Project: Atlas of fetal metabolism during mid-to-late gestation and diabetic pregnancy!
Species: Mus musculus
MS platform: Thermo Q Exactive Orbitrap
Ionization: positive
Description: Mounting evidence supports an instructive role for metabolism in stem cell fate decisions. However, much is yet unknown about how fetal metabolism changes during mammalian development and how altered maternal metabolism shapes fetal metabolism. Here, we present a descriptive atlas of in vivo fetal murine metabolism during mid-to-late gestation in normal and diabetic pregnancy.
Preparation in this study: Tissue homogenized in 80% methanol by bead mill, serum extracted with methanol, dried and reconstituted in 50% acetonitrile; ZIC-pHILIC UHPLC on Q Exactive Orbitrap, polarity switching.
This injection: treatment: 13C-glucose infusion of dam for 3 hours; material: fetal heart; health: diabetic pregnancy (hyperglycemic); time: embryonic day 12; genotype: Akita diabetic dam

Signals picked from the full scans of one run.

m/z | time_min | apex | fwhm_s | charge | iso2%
207.0912 | 12.46 | 3.1e4 | 30 | - | -
317.2170 | 12.46 | 2.9e4 | 23 | - | -
369.0546 | 12.46 | 2.5e4 | 33 | - | -
477.2688 | 12.46 | 2.0e4 | 16 | - | -
435.1574 | 12.46 | 1.9e4 | 20 | - | -
249.0663 | 12.46 | 1.8e4 | 43 | - | -
382.1988 | 12.46 | 1.8e4 | 36 | - | -
112.0757 | 12.46 | 1.7e4 | 36 | - | -
316.1606 | 12.46 | 1.5e4 | 52 | - | -
499.2505 | 12.46 | 1.4e4 | 16 | - | -
380.1803 | 12.46 | 1.4e4 | 20 | - | -
347.0728 | 12.46 | 1.4e4 | 26 | - | -
475.1674 | 12.46 | 1.4e4 | 16 | - | -
527.2495 | 12.46 | 1.3e4 | 16 | - | -
393.1382 | 12.46 | 1.2e4 | 26 | - | -
483.2727 | 12.46 | 1.1e4 | 16 | - | -
354.2835 | 12.46 | 1.0e4 | 175 | - | -
396.1457 | 12.46 | 9.8e3 | 30 | - | -
457.1394 | 12.46 | 9.6e3 | 23 | - | -
300.1937 | 12.46 | 9.5e3 | 39 | - | -
289.0401 | 12.46 | 9.4e3 | 36 | - | -
189.0809 | 12.46 | 9.3e3 | 20 | - | -
213.1227 | 12.46 | 9.3e3 | 97 | - | -
505.2539 | 12.46 | 9.2e3 | 16 | - | -
377.1606 | 12.46 | 8.8e3 | 23 | - | -
264.1582 | 12.46 | 8.6e3 | 527 | - | -
204.1338 | 12.46 | 8.5e3 | 20 | - | -
271.2257 | 12.46 | 8.1e3 | 440 | - | -
370.2321 | 12.46 | 8.0e3 | 507 | - | -
353.2054 | 12.46 | 7.9e3 | 40 | - | -
232.1171 | 12.46 | 7.2e3 | 456 | - | -
170.1283 | 12.46 | 6.4e3 | 87 | - | -
91.0541 | 12.46 | 6.3e3 | 137 | - | -
171.1447 | 12.46 | 6.0e3 | 23 | - | -
108.0808 | 12.46 | 5.5e3 | 56 | - | -
147.0911 | 12.51 | 1.2e5 | 20 | - | -
228.1951 | 12.51 | 4.8e4 | 639 | - | -
226.0854 | 12.51 | 4.7e4 | 33 | - | -
276.1947 | 12.51 | 4.6e4 | 639 | 1 | -
251.1341 | 12.51 | 4.0e4 | 33 | 1 | -
147.1010 | 12.51 | 3.6e4 | 23 | - | -
207.0502 | 12.51 | 3.0e4 | 33 | - | -
423.1809 | 12.51 | 3.0e4 | 23 | - | -
337.1684 | 12.51 | 2.9e4 | 23 | - | -
212.0744 | 12.51 | 2.8e4 | 80 | - | -
340.1881 | 12.51 | 2.7e4 | 23 | - | -
225.0514 | 12.51 | 2.2e4 | 36 | - | -
212.1166 | 12.51 | 2.2e4 | 26 | - | -
311.0342 | 12.51 | 1.9e4 | 36 | - | -
413.1627 | 12.51 | 1.9e4 | 23 | - | -
147.2546 | 12.51 | 1.8e4 | 23 | - | -
285.0682 | 12.51 | 1.5e4 | 26 | - | -
363.0450 | 12.51 | 1.3e4 | 36 | - | -
273.0673 | 12.51 | 1.2e4 | 30 | - | -
435.1444 | 12.51 | 1.0e4 | 13 | - | -
212.3407 | 12.51 | 9.9e3 | 36 | - | -
291.0776 | 12.51 | 9.7e3 | 26 | - | -
211.8477 | 12.51 | 8.7e3 | 47 | - | -
421.3201 | 12.51 | 8.4e3 | 477 | - | -
416.0263 | 12.51 | 8.3e3 | 16 | - | -
180.1013 | 12.51 | 8.0e3 | 457 | - | -
521.2323 | 12.51 | 7.9e3 | 16 | - | -
156.9901 | 12.51 | 7.8e3 | 83 | - | -
150.0262 | 12.51 | 7.7e3 | 110 | - | -
247.0425 | 12.51 | 7.6e3 | 36 | - | -
596.2884 | 12.51 | 5.9e3 | 33 | - | -
169.1175 | 12.51 | 5.8e3 | 20 | - | -
147.0928 | 12.57 | 1.0e5 | 26 | - | -
147.1593 | 12.57 | 6.0e4 | 30 | - | -
266.0777 | 12.57 | 4.1e4 | 36 | - | -
257.1792 | 12.57 | 3.3e4 | 26 | - | -
147.1373 | 12.57 | 3.2e4 | 16 | - | -
147.1250 | 12.57 | 2.8e4 | 16 | - | -
212.1206 | 12.57 | 1.5e4 | 23 | - | -
335.1855 | 12.57 | 1.1e4 | 16 | - | -
307.0500 | 12.57 | 1.0e4 | 36 | - | -
469.0134 | 12.57 | 9.2e3 | 30 | - | -
380.1692 | 12.57 | 7.5e3 | 30 | - | -
500.1398 | 12.57 | 7.5e3 | 23 | - | -
283.0354 | 12.57 | 6.3e3 | 23 | - | -
221.0734 | 12.57 | 5.4e3 | 29 | - | -
251.1592 | 12.62 | 1.1e5 | 26 | 1 | 15
147.1306 | 12.62 | 5.3e4 | 36 | - | -
212.1753 | 12.62 | 4.0e4 | 17 | - | -
174.1232 | 12.62 | 2.9e4 | 20 | - | -
322.0756 | 12.62 | 1.6e4 | 16 | - | -
229.1536 | 12.62 | 1.6e4 | 53 | - | -
254.1691 | 12.62 | 1.2e4 | 20 | - | -
324.0618 | 12.62 | 7.3e3 | 30 | - | -
81.0174 | 12.62 | 7.1e3 | 345 | - | -
267.0585 | 12.68 | 9.4e3 | 33 | - | -
134.0808 | 12.68 | 8.1e3 | 125 | - | -
331.0150 | 12.68 | 7.2e3 | 39 | - | -
314.1781 | 12.68 | 6.6e3 | 105 | - | -
197.1529 | 12.68 | 6.2e3 | 108 | - | -
212.0537 | 12.74 | 2.5e4 | 50 | - | -
297.0398 | 12.74 | 9.8e3 | 39 | - | -
151.0861 | 12.74 | 8.2e3 | 145 | - | -
212.1175 | 12.84 | 1.2e4 | 26 | - | -
299.2569 | 12.84 | 7.4e3 | 305 | - | -
181.1216 | 12.84 | 6.4e3 | 230 | - | -
164.0664 | 12.90 | 9.9e4 | 436 | - | -
175.1495 | 12.90 | 4.1e4 | 30 | - | -
132.0765 | 12.90 | 3.6e4 | 19 | - | -
162.1121 | 12.90 | 2.6e4 | 40 | - | -
258.1093 | 12.90 | 1.7e4 | 26 | - | -
224.1276 | 12.90 | 1.1e4 | 451 | - | -
162.9065 | 12.90 | 8.8e3 | 50 | - | -
187.1072 | 12.90 | 8.6e3 | 202 | - | -
149.0593 | 12.90 | 7.1e3 | 74 | - | -
113.0709 | 12.90 | 6.7e3 | 294 | - | -
216.1589 | 12.90 | 6.5e3 | 341 | - | -
166.0493 | 12.90 | 5.5e3 | 33 | - | -
137.0805 | 12.90 | 5.4e3 | 43 | - | -
331.0009 | 12.90 | 5.2e3 | 216 | - | -
158.0920 | 12.95 | 1.0e5 | 30 | - | -
174.9333 | 12.95 | 1.4e4 | 23 | - | -
175.3025 | 12.95 | 1.4e4 | 23 | - | -
172.1691 | 12.95 | 9.6e3 | 141 | - | -
274.2727 | 12.95 | 9.1e3 | 64 | - | -
392.2857 | 12.95 | 9.1e3 | 286 | - | -
200.1638 | 12.95 | 9.0e3 | 460 | - | -
188.0913 | 12.95 | 8.5e3 | 262 | - | -
174.1485 | 12.95 | 8.4e3 | 159 | - | -
145.0967 | 12.95 | 7.8e3 | 334 | - | -
216.1225 | 12.95 | 7.5e3 | 338 | - | -
198.0967 | 12.95 | 7.3e3 | 20 | - | -
127.1115 | 12.95 | 6.8e3 | 342 | - | -
336.1913 | 12.95 | 5.7e3 | 46 | - | -
165.1017 | 12.95 | 5.3e3 | 33 | - | -
386.2052 | 13.00 | 1.8e5 | 26 | 1 | -
280.2625 | 13.00 | 1.7e5 | 17 | 1 | -
219.0821 | 13.00 | 1.4e5 | 26 | 1 | -
283.2814 | 13.00 | 6.1e4 | 20 | - | -
219.1079 | 13.00 | 3.8e4 | 23 | - | -
299.3044 | 13.00 | 3.2e4 | 33 | - | -
157.1695 | 13.00 | 3.1e4 | 70 | - | -
371.2112 | 13.00 | 3.0e4 | 17 | - | -
70.0650 | 13.00 | 2.9e4 | 20 | - | -
297.2890 | 13.00 | 2.8e4 | 13 | - | -
349.2291 | 13.00 | 2.8e4 | 17 | - | -
380.1899 | 13.00 | 2.2e4 | 595 | - | -
259.0744 | 13.00 | 2.2e4 | 23 | - | -
213.0741 | 13.00 | 2.2e4 | 23 | - | -
212.0509 | 13.00 | 2.1e4 | 33 | - | -
276.0732 | 13.00 | 1.8e4 | 26 | - | -
317.0585 | 13.00 | 1.7e4 | 23 | - | -
179.0900 | 13.00 | 1.7e4 | 26 | - | -
130.0972 | 13.00 | 1.7e4 | 30 | - | -
166.0639 | 13.00 | 1.7e4 | 419 | - | -
408.1870 | 13.00 | 1.5e4 | 23 | - | -
296.2571 | 13.00 | 1.3e4 | 60 | - | -
295.1178 | 13.00 | 1.1e4 | 20 | - | -
157.1080 | 13.00 | 1.0e4 | 20 | - | -
142.1223 | 13.00 | 8.7e3 | 609 | - | -
313.0740 | 13.00 | 7.4e3 | 13 | - | -
596.2884 | 13.00 | 7.2e3 | 68 | - | -
253.0575 | 13.00 | 7.1e3 | 23 | - | -
163.0746 | 13.00 | 7.0e3 | 26 | - | -
220.1321 | 13.00 | 6.7e3 | 212 | - | -
215.1568 | 13.00 | 6.5e3 | 40 | - | -
211.1688 | 13.00 | 6.4e3 | 409 | - | -
284.2937 | 13.00 | 6.1e3 | 74 | - | -
155.1425 | 13.00 | 5.4e3 | 58 | - | -
175.1105 | 13.06 | 1.5e5 | 26 | - | -
175.1122 | 13.06 | 1.2e5 | 30 | - | -
180.0438 | 13.06 | 4.1e4 | 443 | - | -
257.1514 | 13.06 | 3.8e4 | 26 | - | -
254.0914 | 13.06 | 3.4e4 | 26 | - | -
238.1139 | 13.06 | 3.2e4 | 23 | - | -
295.0765 | 13.06 | 2.7e4 | 30 | - | -
175.1060 | 13.06 | 2.3e4 | 33 | - | -
237.0803 | 13.06 | 2.0e4 | 26 | - | -
201.1153 | 13.06 | 1.8e4 | 23 | - | -
284.1957 | 13.06 | 1.5e4 | 40 | - | -
235.0972 | 13.06 | 1.4e4 | 23 | - | -
128.0816 | 13.06 | 9.5e3 | 86 | - | -
253.0954 | 13.06 | 8.9e3 | 20 | - | -
229.1986 | 13.06 | 8.3e3 | 457 | - | -
201.1229 | 13.06 | 7.6e3 | 158 | - | -
179.1060 | 13.06 | 7.4e3 | 60 | - | -
226.1070 | 13.06 | 7.2e3 | 133 | - | -
153.0503 | 13.06 | 7.0e3 | 23 | - | -
246.2420 | 13.06 | 6.4e3 | 81 | - | -
316.2833 | 13.06 | 6.1e3 | 64 | - | -
194.0887 | 13.06 | 6.0e3 | 46 | - | -
118.1003 | 13.06 | 5.9e3 | 60 | - | -
175.0552 | 13.12 | 5.8e4 | 36 | - | -
123.0401 | 13.12 | 5.6e4 | 620 | 1 | 17
175.0980 | 13.12 | 1.5e4 | 30 | - | -
235.0558 | 13.12 | 1.3e4 | 23 | - | -
178.9856 | 13.12 | 1.2e4 | 168 | - | -
277.0722 | 13.12 | 9.5e3 | 17 | - | -
266.9138 | 13.12 | 9.1e3 | 95 | - | -
187.1323 | 13.12 | 6.1e3 | 312 | - | -
194.9967 | 13.12 | 5.4e3 | 106 | - | -
423.2469 | 13.12 | 5.1e3 | 20 | - | -
175.0942 | 13.17 | 9.4e4 | 26 | - | -
175.0857 | 13.17 | 2.6e4 | 13 | - | -
184.9655 | 13.17 | 9.8e3 | 71 | - | -
